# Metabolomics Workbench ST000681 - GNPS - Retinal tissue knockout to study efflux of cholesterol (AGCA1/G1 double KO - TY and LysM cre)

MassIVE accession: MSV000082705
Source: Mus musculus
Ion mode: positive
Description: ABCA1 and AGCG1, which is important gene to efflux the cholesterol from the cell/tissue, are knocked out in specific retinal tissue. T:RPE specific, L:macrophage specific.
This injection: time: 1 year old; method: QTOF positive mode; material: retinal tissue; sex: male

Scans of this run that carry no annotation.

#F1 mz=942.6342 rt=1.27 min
942.6332 : 100%
925.6038 : 5%
727.4604 : 59%
699.4061 : 88%
683.4303 : 12%
655.3766 : 16%

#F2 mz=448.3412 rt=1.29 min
448.3412 : 100%
431.1728 : 25%
375.1081 : 4%
371.1991 : 76%
309.2064 : 3%
215.0824 : 7%
159.0205 : 11%
85.0296 : 2%

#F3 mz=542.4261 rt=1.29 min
542.4239 : 51%
449.3421 : 68%
449.1856 : 30%
448.3397 : 100%
432.1766 : 13%
431.1713 : 25%
375.1095 : 6%
371.2020 : 46%
243.0174 : 9%
133.0857 : 8%

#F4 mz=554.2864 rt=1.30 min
554.2863 : 14%
546.4003 : 100%
529.3726 : 42%
413.2669 : 15%
403.2338 : 10%
335.2561 : 3%
291.2308 : 10%
247.2039 : 6%

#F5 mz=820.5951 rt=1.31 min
820.5964 : 19%
810.5561 : 100%
793.5300 : 13%
611.3547 : 4%
291.2307 : 4%

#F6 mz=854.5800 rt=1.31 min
854.5828 : 100%
837.5565 : 6%
820.6014 : 15%
810.5573 : 37%
793.5272 : 5%
635.3878 : 2%
611.3583 : 1%
291.2317 : 2%
177.1116 : 1%
133.0856 : 2%

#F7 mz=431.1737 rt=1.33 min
431.1735 : 100%
375.1104 : 18%
335.1757 : 5%
332.3320 : 31%
319.0499 : 6%
279.1143 : 5%
243.0181 : 5%
223.0515 : 9%
149.0234 : 31%
147.1170 : 6%

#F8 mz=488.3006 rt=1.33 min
488.3078 : 8%
471.2718 : 21%
431.1759 : 100%
415.2124 : 16%
375.1122 : 14%
332.3318 : 19%
223.0525 : 11%
149.0242 : 6%
135.0805 : 8%
119.0865 : 31%

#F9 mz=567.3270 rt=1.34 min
567.3282 : 100%
526.2925 : 20%
502.3721 : 26%
502.3000 : 4%
485.3447 : 16%
431.1793 : 2%
385.2718 : 13%
361.2761 : 2%
359.2070 : 5%
291.2336 : 2%

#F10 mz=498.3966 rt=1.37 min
498.4035 : 100%
481.3756 : 23%
410.3568 : 30%
410.2885 : 19%
393.3244 : 37%
369.2048 : 28%
327.2020 : 24%
239.1490 : 42%
177.1123 : 15%
133.0863 : 35%

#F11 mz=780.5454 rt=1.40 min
780.5469 : 45%
743.4346 : 100%
732.5467 : 23%

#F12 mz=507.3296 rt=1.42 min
507.3283 : 100%
505.7143 : 1%
496.3372 : 32%
490.2309 : 3%
485.3490 : 1%
458.3427 : 13%
441.3181 : 13%
400.3419 : 2%
315.1832 : 4%
184.0733 : 24%

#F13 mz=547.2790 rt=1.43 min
547.2747 : 7%
530.3756 : 100%
523.3034 : 78%
507.3289 : 32%
404.2342 : 17%
403.2323 : 8%
292.2345 : 13%
291.2320 : 8%
177.1118 : 6%
133.0861 : 12%

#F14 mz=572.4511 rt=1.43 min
547.4019 : 100%
530.3765 : 41%
523.3047 : 10%
507.3238 : 5%
404.2333 : 7%
403.2331 : 4%
292.2369 : 6%
291.2326 : 4%
248.2066 : 4%

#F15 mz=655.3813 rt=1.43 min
655.3771 : 100%
572.4324 : 2%
547.4006 : 29%
530.3740 : 13%
523.3017 : 3%
507.3293 : 1%
404.2348 : 2%
403.2323 : 1%
377.1689 : 1%
292.2341 : 1%

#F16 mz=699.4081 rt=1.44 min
699.4035 : 63%
688.5176 : 100%
655.3779 : 39%
547.3995 : 4%
503.3046 : 20%

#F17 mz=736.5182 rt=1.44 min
736.5173 : 66%
719.4869 : 5%
699.4036 : 100%
688.5197 : 75%
655.3788 : 29%
547.4050 : 4%
503.3033 : 13%

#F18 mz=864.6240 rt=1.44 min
864.6239 : 68%
736.5159 : 100%
719.4966 : 9%
699.4036 : 97%
688.5186 : 66%
679.4095 : 4%
655.3828 : 23%
503.3038 : 11%
305.2482 : 4%
133.0865 : 4%

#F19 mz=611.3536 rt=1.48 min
611.3546 : 100%
600.4683 : 92%
583.4371 : 3%
546.4002 : 12%
529.3743 : 6%
415.2539 : 27%
177.1127 : 3%
133.0869 : 3%

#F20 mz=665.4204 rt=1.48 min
665.4233 : 36%
611.3553 : 100%
600.4673 : 43%
546.4016 : 5%
415.2543 : 10%

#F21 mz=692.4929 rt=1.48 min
692.4912 : 91%
675.4694 : 12%
665.4251 : 74%
611.3546 : 100%
600.4658 : 46%
546.3972 : 5%
415.2541 : 8%
133.0857 : 4%

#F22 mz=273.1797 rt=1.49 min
273.1784 : 100%
256.2639 : 3%
256.2244 : 18%
189.1310 : 36%
172.1020 : 3%
146.1235 : 3%
133.0650 : 49%
124.0911 : 2%
118.0841 : 2%
57.0714 : 2%

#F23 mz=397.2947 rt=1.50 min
397.2976 : 4%
358.3688 : 100%
341.0968 : 5%
339.1964 : 5%
301.1410 : 37%
291.2326 : 5%
271.1555 : 3%
189.1268 : 19%
133.0650 : 6%
59.0633 : 8%

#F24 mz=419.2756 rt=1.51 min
419.2749 : 100%
414.3199 : 40%
397.2939 : 68%
358.3679 : 7%
291.2361 : 3%
271.1555 : 51%
247.2066 : 3%
209.1196 : 3%
165.0913 : 6%
121.0645 : 3%

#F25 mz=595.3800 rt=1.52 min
595.3824 : 21%
590.4255 : 100%
573.3986 : 32%
567.3273 : 15%
447.2591 : 5%
317.1137 : 5%
291.2318 : 8%
247.2057 : 4%

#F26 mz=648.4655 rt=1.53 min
648.4642 : 100%
631.4392 : 18%
595.3793 : 36%
590.4250 : 78%
573.3956 : 28%
567.3279 : 11%
317.1114 : 5%
305.2468 : 5%
291.2355 : 4%
133.0865 : 5%

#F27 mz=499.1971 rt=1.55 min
499.1975 : 60%
457.1570 : 10%
444.3683 : 64%
314.3428 : 100%
314.2667 : 6%
297.2426 : 11%
279.2326 : 8%
250.9841 : 5%
149.0222 : 17%
59.0634 : 19%

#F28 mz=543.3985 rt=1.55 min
543.4022 : 7%
522.3503 : 100%
504.3329 : 3%
499.3591 : 13%
499.1970 : 17%
444.3684 : 10%
314.3405 : 14%
184.0738 : 80%
59.0634 : 7%

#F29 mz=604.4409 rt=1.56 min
604.4407 : 55%
587.4096 : 11%
556.4420 : 100%
539.4135 : 6%
371.2279 : 37%
177.1126 : 7%
133.0863 : 8%

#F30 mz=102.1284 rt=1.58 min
102.1288 : 68%
60.0827 : 31%
60.0471 : 100%

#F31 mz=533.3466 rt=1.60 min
533.3427 : 100%
517.3712 : 95%
512.4141 : 82%
500.3703 : 6%
496.3361 : 14%
495.3904 : 9%
327.1995 : 36%

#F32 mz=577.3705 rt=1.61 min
577.3695 : 100%
560.4153 : 58%
560.3165 : 3%
543.3884 : 18%
533.3431 : 39%
517.3694 : 20%
512.4170 : 15%
403.2280 : 5%
327.2022 : 4%
305.2467 : 4%

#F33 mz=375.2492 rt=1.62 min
375.2504 : 78%
370.2984 : 29%
353.2654 : 10%
335.2940 : 3%
227.1268 : 100%
203.1442 : 8%
165.0916 : 21%
157.1004 : 23%
142.0758 : 10%
121.0624 : 4%

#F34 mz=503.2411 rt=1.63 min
503.2428 : 11%
486.3496 : 8%
468.3892 : 100%
451.3607 : 23%
445.2885 : 4%
445.1899 : 5%
283.1754 : 73%
177.1121 : 8%
133.0868 : 8%
59.0631 : 6%

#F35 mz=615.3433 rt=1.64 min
615.3412 : 24%
600.4691 : 100%
583.4382 : 6%
550.3220 : 4%
535.2719 : 6%
533.2921 : 3%
415.2539 : 28%
177.1106 : 4%
133.0856 : 3%
59.0623 : 4%

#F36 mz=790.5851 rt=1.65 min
790.5877 : 100%
746.5613 : 90%
692.4887 : 9%
621.3958 : 4%
600.4686 : 7%
591.3591 : 10%
547.3320 : 14%
177.1124 : 4%
133.0862 : 5%

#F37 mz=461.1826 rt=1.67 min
461.1862 : 21%
454.2944 : 62%
454.1684 : 17%
436.2805 : 15%
424.3622 : 100%
407.3385 : 60%
405.1205 : 7%
313.2755 : 45%
239.1484 : 86%
177.1117 : 6%

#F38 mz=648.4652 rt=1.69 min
648.4636 : 100%
631.4442 : 12%
591.4261 : 9%
591.3466 : 76%
574.3191 : 16%
557.2899 : 47%
510.3534 : 62%
423.2135 : 11%
421.2054 : 10%
279.1623 : 17%

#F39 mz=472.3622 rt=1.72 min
472.3614 : 26%
455.3364 : 18%
435.1703 : 11%
429.3179 : 100%
315.1797 : 13%
314.3423 : 7%
229.0013 : 6%
133.0865 : 4%
121.0653 : 4%
119.0861 : 5%

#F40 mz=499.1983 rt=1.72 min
499.1982 : 100%
472.3609 : 31%
457.1509 : 39%
455.3373 : 24%
435.1729 : 9%
429.3171 : 80%
315.1838 : 15%
314.3383 : 4%
165.0916 : 3%

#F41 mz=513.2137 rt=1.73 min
513.2156 : 21%
499.1971 : 100%
496.3884 : 9%
472.3631 : 18%
457.1491 : 78%
455.3359 : 13%
429.3145 : 51%
328.2044 : 13%
327.2017 : 13%
315.1815 : 9%

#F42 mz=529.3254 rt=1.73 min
529.3206 : 16%
513.4192 : 91%
513.2130 : 26%
499.1989 : 100%
472.3705 : 16%
457.1495 : 97%
429.3178 : 43%
328.2040 : 21%
327.2031 : 18%
59.0624 : 16%

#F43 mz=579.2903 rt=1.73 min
549.1594 : 17%
529.3288 : 25%
529.1826 : 25%
513.4177 : 71%
513.2183 : 18%
499.1955 : 67%
473.1236 : 20%
457.1502 : 81%
429.3165 : 28%
301.1397 : 100%

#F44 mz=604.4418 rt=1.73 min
604.4373 : 100%
587.4087 : 17%
579.2770 : 81%
579.1653 : 31%
549.1583 : 14%
529.3155 : 16%
513.4158 : 32%
499.1976 : 42%
457.1502 : 42%
301.1406 : 88%

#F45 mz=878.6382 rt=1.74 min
878.6388 : 38%
658.5090 : 100%
459.2792 : 24%
177.1127 : 4%
133.0862 : 4%

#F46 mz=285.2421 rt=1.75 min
271.2319 : 13%
171.0136 : 100%
142.0857 : 70%
86.0558 : 15%
59.0646 : 18%
57.0720 : 48%
55.0547 : 6%

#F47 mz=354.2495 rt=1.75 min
337.2179 : 34%
309.2253 : 12%
300.2932 : 14%
300.2801 : 11%
283.2586 : 22%
282.2801 : 100%
264.2697 : 13%
175.1303 : 13%
87.0467 : 17%
59.0515 : 17%

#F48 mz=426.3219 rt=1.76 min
421.2918 : 4%
409.3412 : 9%
409.2769 : 4%
385.2912 : 100%
372.3505 : 11%
283.2646 : 6%
241.1531 : 10%
240.1533 : 8%
239.1464 : 5%
133.0868 : 6%

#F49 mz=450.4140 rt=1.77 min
433.1516 : 18%
426.3587 : 99%
426.2065 : 9%
409.3393 : 11%
385.2943 : 100%
372.3415 : 7%
283.2637 : 9%
241.1512 : 16%
240.1516 : 12%
88.1131 : 15%

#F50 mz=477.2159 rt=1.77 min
477.2148 : 60%
435.1671 : 100%
426.3551 : 24%
385.2928 : 25%
379.1054 : 13%
229.0018 : 66%
183.0413 : 30%
165.0307 : 16%
147.0208 : 4%
117.0095 : 4%

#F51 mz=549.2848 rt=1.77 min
549.2838 : 100%
491.2316 : 15%
477.3177 : 6%
477.2208 : 12%
435.1692 : 93%
379.1068 : 10%
229.0024 : 38%
183.0417 : 13%
165.0305 : 10%
59.0634 : 27%

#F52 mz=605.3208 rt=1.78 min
605.3181 : 6%
549.2840 : 100%
491.2267 : 11%
477.2131 : 8%
435.1679 : 54%
426.3601 : 3%
379.1024 : 4%
229.0022 : 13%
183.0419 : 4%
59.0631 : 4%

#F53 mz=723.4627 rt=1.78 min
723.4680 : 35%
614.4832 : 100%
597.4551 : 3%
415.2536 : 31%
177.1115 : 5%
133.0849 : 5%

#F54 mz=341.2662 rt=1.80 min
341.2631 : 67%
336.3110 : 18%
336.1320 : 7%
319.2852 : 32%
319.2250 : 5%
319.1087 : 5%
317.2019 : 4%
299.1920 : 3%
151.0963 : 100%
133.0854 : 5%

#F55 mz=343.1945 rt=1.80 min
343.1932 : 64%
341.2650 : 100%
341.2122 : 4%
341.0959 : 7%
336.3135 : 16%
336.1328 : 7%
319.2829 : 32%
302.1425 : 7%
163.0793 : 6%
151.0959 : 43%

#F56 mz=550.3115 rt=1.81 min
532.3381 : 100%
522.3552 : 4%
492.3429 : 4%
473.2648 : 58%
327.2896 : 13%
146.9820 : 5%
59.0633 : 5%

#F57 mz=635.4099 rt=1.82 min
635.4139 : 89%
578.4386 : 4%
578.3358 : 19%
570.4563 : 100%
553.4285 : 4%
532.3416 : 6%
371.2260 : 33%

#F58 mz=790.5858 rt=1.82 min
790.5894 : 53%
746.5619 : 100%
635.4133 : 7%
591.3554 : 6%
570.4578 : 4%
547.3304 : 18%
177.1120 : 4%
133.0862 : 4%

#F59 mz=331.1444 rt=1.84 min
331.1446 : 8%
322.2740 : 34%
313.1319 : 7%
272.2579 : 19%
254.2486 : 29%
235.1478 : 100%
220.1254 : 72%
205.0995 : 7%
150.0286 : 5%
149.0241 : 5%

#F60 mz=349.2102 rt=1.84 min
349.2097 : 66%
331.2065 : 18%
331.1501 : 11%
322.2746 : 25%
272.2596 : 12%
254.2497 : 18%
236.1496 : 7%
235.1478 : 100%
220.1257 : 79%
205.1003 : 8%

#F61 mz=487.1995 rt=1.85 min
487.2011 : 77%
465.3086 : 15%
439.2497 : 97%
357.2354 : 17%
349.2134 : 59%
331.1465 : 60%
322.2842 : 17%
237.1668 : 25%
235.1472 : 100%
220.1227 : 35%

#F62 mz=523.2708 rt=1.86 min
523.2692 : 12%
510.3574 : 52%
492.3425 : 24%
327.2917 : 9%
184.0739 : 100%
125.0006 : 10%
59.0635 : 6%

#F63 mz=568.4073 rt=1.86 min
568.4084 : 12%
523.2688 : 3%
510.3542 : 100%
492.3447 : 7%
184.0738 : 15%

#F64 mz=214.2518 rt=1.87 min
214.2522 : 100%
197.1323 : 13%
190.9963 : 4%
127.0854 : 11%
113.0357 : 5%
57.0754 : 2%
57.0718 : 7%

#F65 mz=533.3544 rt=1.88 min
526.4327 : 100%
509.4016 : 9%
474.2682 : 96%
473.2636 : 16%
328.2928 : 7%
327.2028 : 43%
177.1118 : 4%
146.9827 : 7%
133.0872 : 4%
104.1084 : 9%

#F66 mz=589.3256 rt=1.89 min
589.3249 : 26%
575.4130 : 100%
575.3125 : 6%
548.3087 : 63%
533.3400 : 16%
531.2747 : 6%
489.2381 : 11%
474.2680 : 7%
59.0640 : 6%

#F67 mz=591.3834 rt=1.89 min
591.3856 : 100%
589.3274 : 32%
575.4124 : 75%
575.3174 : 3%
548.3104 : 46%
533.3365 : 11%
489.2314 : 7%
474.2709 : 6%

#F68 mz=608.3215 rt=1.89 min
608.3209 : 85%
591.3867 : 100%
589.3290 : 18%
575.4125 : 44%
575.3153 : 3%
548.3050 : 33%
533.3388 : 8%
492.2756 : 4%
489.2309 : 6%
474.2604 : 4%

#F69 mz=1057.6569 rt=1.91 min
1057.6576 : 71%
1041.6864 : 100%
548.3099 : 15%
532.3380 : 22%
473.2657 : 4%

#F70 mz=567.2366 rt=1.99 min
567.2344 : 100%
550.2964 : 1%
526.2391 : 2%
510.3524 : 1%
184.0732 : 1%
59.0634 : 13%

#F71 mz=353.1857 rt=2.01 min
353.1881 : 100%
316.2864 : 60%
299.2585 : 4%
285.2400 : 3%
256.2648 : 16%
211.0523 : 2%
159.0201 : 4%
147.1162 : 5%
147.0805 : 2%
83.0504 : 10%

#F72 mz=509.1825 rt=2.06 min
509.1816 : 52%
492.2266 : 4%
465.3196 : 4%
465.1812 : 6%
453.1215 : 14%
443.3347 : 100%
436.1617 : 4%
397.0609 : 4%
223.0520 : 8%

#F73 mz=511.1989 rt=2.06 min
511.1967 : 100%
509.1832 : 41%
493.3466 : 29%
473.1443 : 4%
455.1344 : 65%
453.1224 : 11%
443.3308 : 32%
185.0771 : 19%
184.0736 : 70%
104.1083 : 9%

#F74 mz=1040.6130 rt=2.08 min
1040.6139 : 26%
601.3226 : 19%
589.3259 : 45%
553.2543 : 5%
510.3547 : 100%

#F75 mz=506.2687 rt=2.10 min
489.2162 : 99%
433.1542 : 93%
377.0919 : 100%
335.1776 : 7%
321.0297 : 37%
279.1155 : 4%
147.0211 : 7%

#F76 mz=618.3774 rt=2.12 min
618.3779 : 100%
616.4131 : 1%
591.3359 : 16%
534.2864 : 1%
532.2781 : 1%
531.2758 : 1%
88.1139 : 20%

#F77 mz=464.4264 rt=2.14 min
464.4259 : 16%
459.3090 : 100%
446.3207 : 4%
438.3794 : 99%
433.1530 : 17%
421.3519 : 51%
292.2967 : 5%
239.1510 : 36%
171.1381 : 27%
88.1131 : 19%

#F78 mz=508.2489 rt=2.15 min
508.2477 : 27%
491.2192 : 100%
464.3121 : 42%
459.3057 : 75%
438.3783 : 71%
435.1603 : 43%
421.3524 : 40%
379.0944 : 37%
378.0925 : 24%
171.1398 : 29%

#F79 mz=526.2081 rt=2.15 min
524.3674 : 69%
509.1823 : 100%
491.2225 : 18%
459.3081 : 10%
453.1198 : 15%
438.3785 : 10%
435.1574 : 9%
379.0980 : 10%
198.0893 : 13%
184.0728 : 11%

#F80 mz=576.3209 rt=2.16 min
576.3234 : 100%
567.2390 : 9%
562.3046 : 4%
531.2736 : 70%
411.1794 : 4%
397.2026 : 6%
263.1267 : 4%
133.0660 : 3%
119.0862 : 11%
88.1141 : 27%

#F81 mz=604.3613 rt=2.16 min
604.3604 : 38%
576.3248 : 100%
567.2343 : 7%
531.2726 : 54%
397.2031 : 4%
263.1255 : 3%
74.0992 : 9%

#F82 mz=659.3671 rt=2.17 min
659.3726 : 7%
604.3618 : 48%
576.3209 : 100%
567.2371 : 7%
531.2747 : 39%
411.1833 : 3%
263.1277 : 3%
129.1037 : 19%

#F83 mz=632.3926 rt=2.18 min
632.3926 : 26%
628.4996 : 100%
531.2735 : 12%
415.2535 : 27%
177.1125 : 3%
133.0868 : 3%
102.1285 : 10%

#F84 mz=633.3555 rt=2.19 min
633.3505 : 8%
628.4984 : 100%
591.4185 : 3%
573.4157 : 33%
573.3416 : 4%
531.2729 : 11%
415.2523 : 21%
355.2809 : 4%
102.1287 : 5%

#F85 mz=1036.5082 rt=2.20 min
1036.5127 : 5%
760.5770 : 100%
716.5482 : 29%
548.3013 : 8%
547.3317 : 14%
531.2709 : 17%
503.3070 : 3%

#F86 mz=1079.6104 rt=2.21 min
1036.5172 : 9%
760.5754 : 70%
716.5499 : 19%
549.3031 : 40%
548.2985 : 49%
547.3344 : 8%
532.2767 : 81%
531.2735 : 100%
397.2012 : 7%
119.0858 : 4%

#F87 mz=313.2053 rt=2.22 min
313.2072 : 5%
301.2133 : 70%
301.1416 : 100%
274.2730 : 5%
205.0863 : 4%
149.0228 : 15%
91.0559 : 7%

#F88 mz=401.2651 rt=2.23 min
401.2649 : 51%
399.3083 : 100%
394.3514 : 4%
386.3998 : 11%
377.3261 : 7%
195.1219 : 3%

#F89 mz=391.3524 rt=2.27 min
391.3509 : 35%
279.1591 : 6%
167.0342 : 15%
149.0235 : 100%
59.0633 : 24%

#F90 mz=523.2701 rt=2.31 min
523.2766 : 100%
521.6135 : 1%
463.3059 : 8%
455.1428 : 2%
381.3082 : 1%
365.2648 : 2%
331.1503 : 3%
235.1481 : 3%
223.1543 : 1%
59.0635 : 25%

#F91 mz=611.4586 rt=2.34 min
611.4639 : 5%
551.4347 : 6%
546.3534 : 100%
524.3716 : 7%
487.2803 : 37%
313.2057 : 4%

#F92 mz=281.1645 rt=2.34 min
281.1646 : 4%
207.0949 : 10%
206.0904 : 3%
205.0836 : 4%
151.0295 : 100%
150.0268 : 89%
149.0224 : 56%
123.0354 : 6%
122.0333 : 5%
121.0299 : 6%

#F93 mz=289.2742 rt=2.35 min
281.2919 : 6%
281.1705 : 9%
207.0903 : 10%
205.0905 : 4%
204.1527 : 5%
189.1266 : 12%
151.0285 : 100%
150.0271 : 90%
149.0233 : 55%
122.0322 : 5%

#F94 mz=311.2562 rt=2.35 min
311.2541 : 100%
294.1985 : 6%
289.2516 : 55%
281.1686 : 10%
207.0900 : 7%
206.0893 : 6%
189.1282 : 19%
151.0273 : 57%
150.0263 : 34%
149.0235 : 32%

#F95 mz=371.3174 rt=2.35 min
331.2103 : 37%
331.1465 : 77%
311.2559 : 73%
289.2519 : 26%
235.1485 : 60%
220.1247 : 100%
205.1015 : 12%
150.0285 : 15%
149.0230 : 13%
59.0630 : 38%

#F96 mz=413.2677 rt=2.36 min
413.2636 : 83%
371.2617 : 21%
371.2086 : 24%
331.2088 : 76%
331.1482 : 100%
314.1432 : 24%
311.2557 : 98%
289.2571 : 15%
235.1482 : 89%
220.1268 : 81%

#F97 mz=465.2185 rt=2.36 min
413.3323 : 13%
413.2638 : 45%
413.1841 : 18%
331.2075 : 25%
331.1481 : 70%
311.2556 : 46%
289.2494 : 17%
237.1608 : 13%
235.1482 : 100%
220.1247 : 54%

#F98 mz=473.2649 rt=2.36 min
473.2663 : 70%
465.3359 : 21%
413.2655 : 43%
413.1902 : 19%
331.1475 : 87%
311.2547 : 31%
237.1647 : 22%
235.1476 : 100%
220.1246 : 59%
59.0634 : 75%

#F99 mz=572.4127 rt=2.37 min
572.4160 : 4%
545.4000 : 100%
540.4464 : 91%
524.3688 : 9%
523.4216 : 8%
327.2017 : 27%

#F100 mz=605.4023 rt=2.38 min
605.3979 : 59%
572.4175 : 4%
572.3077 : 3%
572.2466 : 4%
545.3982 : 100%
540.4440 : 73%
524.3576 : 4%
523.4218 : 7%
425.3292 : 4%
327.2040 : 24%
